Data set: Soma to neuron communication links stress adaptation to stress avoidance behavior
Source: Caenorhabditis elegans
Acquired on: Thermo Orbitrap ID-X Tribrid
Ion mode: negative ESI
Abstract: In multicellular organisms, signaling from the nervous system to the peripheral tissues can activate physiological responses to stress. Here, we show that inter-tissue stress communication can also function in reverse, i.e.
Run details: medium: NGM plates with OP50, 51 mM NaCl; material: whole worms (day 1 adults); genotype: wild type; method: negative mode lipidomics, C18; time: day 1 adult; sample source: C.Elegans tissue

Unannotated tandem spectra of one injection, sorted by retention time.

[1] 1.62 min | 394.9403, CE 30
59.0139 (1.00)
148.9786 (0.34)
217.0037 (0.40)
228.8735 (0.40)
392.4603 (0.39)

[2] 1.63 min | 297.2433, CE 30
151.1523 (0.05)
297.2437 (1.00)

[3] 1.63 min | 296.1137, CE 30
213.0246 (0.39)
264.0913 (0.42)
296.1144 (1.00)

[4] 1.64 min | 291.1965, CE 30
59.0140 (1.00)
78.0267 (0.52)
105.9767 (0.44)
137.8916 (0.53)
146.8149 (0.46)
220.1365 (0.49)
223.2563 (0.48)
291.1963 (0.81)

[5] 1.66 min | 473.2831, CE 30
59.0138 (0.63)
87.0089 (0.07)
298.0954 (0.06)
473.2819 (1.00)

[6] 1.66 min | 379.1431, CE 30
57.0346 (0.16)
59.9571 (0.16)
164.9855 (0.13)
298.0190 (0.14)
349.3640 (0.15)
361.1344 (1.00)
362.0204 (0.15)

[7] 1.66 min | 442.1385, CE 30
59.0140 (0.16)
61.9883 (0.51)
197.9689 (0.11)
239.2031 (0.13)
337.8609 (0.12)
426.0775 (1.00)
427.0758 (0.13)

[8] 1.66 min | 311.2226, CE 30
116.8832 (0.26)
311.2226 (1.00)

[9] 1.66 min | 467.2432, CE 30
51.0750 (0.52)
59.0138 (1.00)
93.1136 (0.48)
191.9925 (0.43)
198.2474 (0.40)

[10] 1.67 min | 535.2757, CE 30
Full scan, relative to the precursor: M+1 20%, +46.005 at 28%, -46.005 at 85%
72.5451 (0.91)
145.0506 (1.00)
247.2264 (0.89)
255.5788 (0.83)
331.0515 (0.90)

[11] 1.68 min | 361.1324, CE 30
59.0138 (0.42)
73.7397 (0.07)
99.0450 (0.09)
102.6451 (0.09)
361.1336 (1.00)

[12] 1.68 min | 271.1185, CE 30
271.1185 (0.18)
271.1542 (0.09)
271.1929 (0.12)
271.2276 (1.00)
